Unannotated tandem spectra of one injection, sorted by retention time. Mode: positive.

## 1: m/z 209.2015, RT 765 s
Main peaks: 139.0775 149.0384 167.1066 182.2164 191.0134. Other peaks: 109.1134 121.0990 123.1169 150.0382 151.0913 167.9143.

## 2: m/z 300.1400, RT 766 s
Main peaks: 240.1463 241.0914 282.2173 283.1507. Other peaks: 99.0154 99.9773 140.8844 170.0655 178.1374 179.0389 198.9439 212.2007 215.0890 229.2466 242.0447 244.2492 258.1265 259.0573 265.1840 267.2805.

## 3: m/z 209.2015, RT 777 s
Main peaks: 148.9072 191.0274. Other peaks: 82.9893 100.0004 134.9783 139.0015 153.1575 163.1227 167.0223 182.2056.

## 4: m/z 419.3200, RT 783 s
Main peaks: 149.0235. Other peaks: 95.9730 109.1014 114.0703 123.0418 123.1162 137.0572 176.0038 197.0785 211.0960 271.1136 284.0596 385.2703 414.2844.

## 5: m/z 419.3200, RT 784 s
Main peaks: 127.0114 275.0142 293.0735 401.2940. Other peaks: 113.0495 136.9139 148.8993 167.0035 261.0919 279.1581 345.0172 363.1851.

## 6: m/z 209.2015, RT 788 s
Main peaks: 138.9935 148.9789 167.0756 182.2010 191.0616. Other peaks: 109.1077 113.0752 123.0855 135.1439 163.0730 173.1055 192.1218.

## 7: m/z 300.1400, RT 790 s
Main peaks: 240.1939 282.1956 283.1643. Other peaks: 113.0310 123.0415 150.0303 155.1724 169.0868 174.0813 177.1445 212.1561 230.0847 238.2494 241.1611 254.2658 256.1429 257.2835 258.3091 258.9818 264.2881 265.2705 266.1680 268.1298 272.2858.

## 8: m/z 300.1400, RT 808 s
Main peaks: 282.1879 283.2924. Other peaks: 158.0830 169.0176 199.0929 212.9119 214.9970 240.1973 240.9911 257.2837 265.1646 268.3323 281.3300 286.9412 291.3510.

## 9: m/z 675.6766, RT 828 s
Main peaks: 184.0736 185.0773. Other peaks: 186.0780.

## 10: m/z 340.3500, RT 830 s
Main peaks: 305.2966 322.3167 323.3166. Other peaks: 199.1355 304.2809.

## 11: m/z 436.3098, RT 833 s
Main peaks: 376.2889 436.3098. Other peaks: 394.2996.

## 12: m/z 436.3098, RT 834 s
Main peaks: 376.1971. Other peaks: 377.1612 418.2760 419.3393 427.7994.

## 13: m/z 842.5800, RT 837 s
Main peaks: 444.2982 489.1068 497.3103 505.1142 599.3851 625.7097 629.2376 757.3255 768.4201 782.4406 783.6193 784.8549 796.2336 797.5865 818.4152 823.7219 824.6490. Other peaks: 337.1550 410.9837 427.2215 428.9655 606.5403 653.0629 695.8249 696.5130 712.1937 786.3159 813.5629.

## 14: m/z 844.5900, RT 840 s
Main peaks: 283.1151 502.5459 520.6007 626.4229 682.4928 746.5715 759.4421 760.2263 781.4767 784.5544 785.4852 786.5937 787.4420 788.4811 801.0696 808.5479 826.5871 827.6129. Other peaks: 184.0418 296.2739 488.3479 673.9120 711.9487 726.2548 742.3521 758.8123 798.6484 803.3928.

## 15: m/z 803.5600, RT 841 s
Main peaks: 184.0735 219.1747 220.1780. Other peaks: 221.1810.

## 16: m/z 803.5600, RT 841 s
Main peaks: 219.0954 220.1062 786.4604. Other peaks: 203.0101 204.0946 221.0966 729.6630 730.3759 785.3853.

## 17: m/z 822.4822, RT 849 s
Main peaks: 184.0737 822.4866. Other peaks: 107.9537 168.0020 208.9154 303.2585 495.4416 597.6959 604.3365 604.5333 608.9219 742.9113 763.8431 766.4417.

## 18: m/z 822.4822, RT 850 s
Main peaks: 604.3128 737.2156 746.5383 759.2076 763.6319 766.3992 778.0001 791.2916 803.8618 804.6786 805.5828. Other peaks: 183.9549 399.4279 492.3408 598.4563 630.2969 655.9624 679.4174 700.1822 706.4727 708.4967 710.5474 711.5782 716.7711 740.4441 761.9486 786.4977 812.5524.

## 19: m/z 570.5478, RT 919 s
Main peaks: 225.1381 254.2361 272.2529. Other peaks: 123.1147 134.9680 137.0921 148.9068 207.1187 271.2689 283.2109 328.2888 371.2087 496.4927 552.4413 553.3533.

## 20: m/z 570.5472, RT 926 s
Main peaks: 225.0959 254.1942 272.2015. Other peaks: 120.9503 123.0116 134.9718 136.9929 149.0499 207.0972 271.2515 328.2288 371.1012 496.4950 552.3447 553.3401.

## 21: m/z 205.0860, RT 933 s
Main peaks: 205.0879. Other peaks: 114.9817 125.1636 163.1122 178.9591.

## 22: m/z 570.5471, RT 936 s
Main peaks: 225.1288 254.2862 272.2883. Other peaks: 121.0200 123.0492 135.0056 137.0879 149.1235 271.3405 328.3300 371.2954 496.5055 514.3936 553.4619.

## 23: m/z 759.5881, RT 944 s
Main peaks: 281.0710 282.1415 377.2805 503.0372 503.9846 618.3557 657.1263 671.3218 674.3896 697.5844 699.0744 700.4504 701.3105 724.2638 741.5262 742.5927. Other peaks: 325.1708 430.0925 465.0901 624.2070 673.7872 685.1727 686.4668 696.5853 710.4679 716.0182 725.4423 728.6583.

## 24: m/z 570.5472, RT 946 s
Main peaks: 225.1624 254.2823 272.2792. Other peaks: 121.1201 123.0472 135.0273 137.0279 149.1004 153.0142 158.1165 163.0611 207.2231 271.3265 328.3307 496.5340.

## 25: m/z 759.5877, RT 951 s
Main peaks: 492.4839 502.3836 503.1914 504.1432 570.5049 574.5648 618.7925 619.6472 638.6061 697.5907 699.5078 700.4550 701.4448 729.6475 740.7962 741.5727 742.4627 759.5927. Other peaks: 184.0599 355.1174 449.0841 465.2521 572.6615 586.3405 621.3774 682.0037 711.4614 743.6027.

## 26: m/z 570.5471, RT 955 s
Main peaks: 225.0905 272.2029. Other peaks: 121.1072 122.9701 134.9813 149.0589 151.0619 163.1179 207.1314 254.2016 271.2896 328.2585 496.4173.

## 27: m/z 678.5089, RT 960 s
Main peaks: 183.9927 661.3510. Other peaks: 184.9922 662.3887.

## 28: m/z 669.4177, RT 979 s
Main peaks: 545.4929 611.2705 651.3203. Other peaks: 283.3395 311.1586 507.1372 508.2783 531.4340 542.5119 544.4406 555.4838 593.3724 607.6131 613.1164 652.2946 659.8574.

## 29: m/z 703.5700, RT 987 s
Main peaks: 183.9796 184.9837. Other peaks: 185.9891 684.4841 685.4819.

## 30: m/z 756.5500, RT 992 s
Main peaks: 183.9870 185.0047. Other peaks: 186.0424 571.5582 615.4929 620.8734.

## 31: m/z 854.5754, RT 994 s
Main peaks: 184.0275 760.3942 794.4237 795.4456 796.4610 837.4518. Other peaks: 309.1156 450.2194 451.1681 452.2447 529.2277 550.1501 574.1773 575.9901 625.1792 626.2523 627.2421 671.5250 724.5012 751.5317 761.4799 793.2860 818.3384 820.4551 822.5580 824.2339 836.4609 844.0446.

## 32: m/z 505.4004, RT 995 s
Main peaks: 445.3247 487.4465 496.7813 497.4148. Other peaks: 209.2493 229.7726 232.9931 269.3270 271.2179 283.1501 297.0557 311.3174 337.0818 357.2285 377.6646 413.4769 415.2762 417.2856 420.9759 431.2438 446.2942 447.3410 469.4076 473.2715 475.6880 477.4344 486.2818 488.4393.

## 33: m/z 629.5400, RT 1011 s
Main peaks: 341.2792 342.2758 343.2477. Other peaks: 269.2075 270.2075.

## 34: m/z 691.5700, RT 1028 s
Main peaks: 184.0735 185.0771. Other peaks: 186.0778.

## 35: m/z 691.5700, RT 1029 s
Main peaks: 183.9763 184.9630. Other peaks: 185.9604 672.5172 673.4814.

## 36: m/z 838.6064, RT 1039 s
Main peaks: 653.4188 778.4368 780.4471. Other peaks: 476.2761 502.3850 524.2708 526.2693 584.2899 698.1743 753.4274 779.4445 781.0590 791.5051 818.6802 820.6740 821.6447.

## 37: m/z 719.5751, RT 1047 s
Main peaks: 183.9586. Other peaks: 595.3738 701.4642.

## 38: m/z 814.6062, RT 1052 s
Main peaks: 184.0735 502.3300 503.3338. Other peaks: 104.1069 118.0331 150.8648 163.0173 340.7079 362.1772 425.5211 443.2576 458.2402 504.3453 505.3435 524.3117 525.3132 526.3245 599.5033 600.5053 621.4352 623.5069 624.4973 629.5453 694.4557 695.4556 774.0497.

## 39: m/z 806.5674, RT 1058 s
Main peaks: 184.0498 622.4997 746.5162 747.4589. Other peaks: 623.5167 745.7245.

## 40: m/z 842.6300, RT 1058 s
Main peaks: 784.5408 804.5011 805.5728. Other peaks: 502.3406 600.2840 629.5222 630.5889 745.5468 756.5130 757.5792 782.4694 783.6642 813.4788 824.6806 842.6246.

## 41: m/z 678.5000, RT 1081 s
Main peaks: 537.4789. Other peaks: 109.1011 133.0862 184.0735 247.2061 291.2325 535.4730 536.4767.

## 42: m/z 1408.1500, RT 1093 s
Main peaks: 703.5304 704.4700 705.4454 886.5703 887.5040. Other peaks: 718.5024 888.4534.

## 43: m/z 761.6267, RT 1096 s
Main peaks: 184.0734. Other peaks: 111.1426 127.9038 128.9907 133.1309 283.0126 310.8059 356.8767 370.3853 378.7443 387.1427 444.2193 457.2999 478.3347 502.3228 502.5013 526.3317 682.4456.

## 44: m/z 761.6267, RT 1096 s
Main peaks: 184.0326 462.7439 526.1893 633.8813 702.3440 703.5656 732.4451 743.7480. Other peaks: 478.2795 502.3602 503.2244 504.2158 520.5045 523.2393 548.3665 599.4321 609.8604 610.4977 620.8201 621.7859 622.5723 632.8804 634.5782 638.4114 640.2427 682.6326 725.8685 733.1342.

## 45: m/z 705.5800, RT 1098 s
Main peaks: 184.0146 185.0248. Other peaks: 186.0058 686.5560 687.5266.

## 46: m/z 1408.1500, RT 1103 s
Main peaks: 703.5787 704.5583 705.5377 886.6194 887.6196. Other peaks: 888.5878.

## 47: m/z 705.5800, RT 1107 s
Main peaks: 184.0735 185.0770. Other peaks: 186.0778.

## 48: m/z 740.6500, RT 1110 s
Main peaks: 183.9967 184.9769 710.6950. Other peaks: 185.9596 520.5187 711.5612 722.5809.

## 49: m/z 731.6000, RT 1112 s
Main peaks: 184.0735 185.0771. Other peaks: 186.0780.

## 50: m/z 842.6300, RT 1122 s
Main peaks: 784.5300 804.5638. Other peaks: 783.5812 805.5591.

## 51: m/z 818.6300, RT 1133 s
Main peaks: 184.0735. Other peaks: 146.9816 478.3323 502.3329 575.5013 597.4861 600.2986 721.4751 780.5496 796.5156.

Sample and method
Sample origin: Homo sapiens
Mass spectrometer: LTQ Velos ETD
Study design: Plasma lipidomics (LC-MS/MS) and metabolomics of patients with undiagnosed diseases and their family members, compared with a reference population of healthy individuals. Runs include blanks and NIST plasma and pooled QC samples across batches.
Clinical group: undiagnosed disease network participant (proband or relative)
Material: blood plasma
Method: LC-MS/MS lipidomics, positive mode
Title: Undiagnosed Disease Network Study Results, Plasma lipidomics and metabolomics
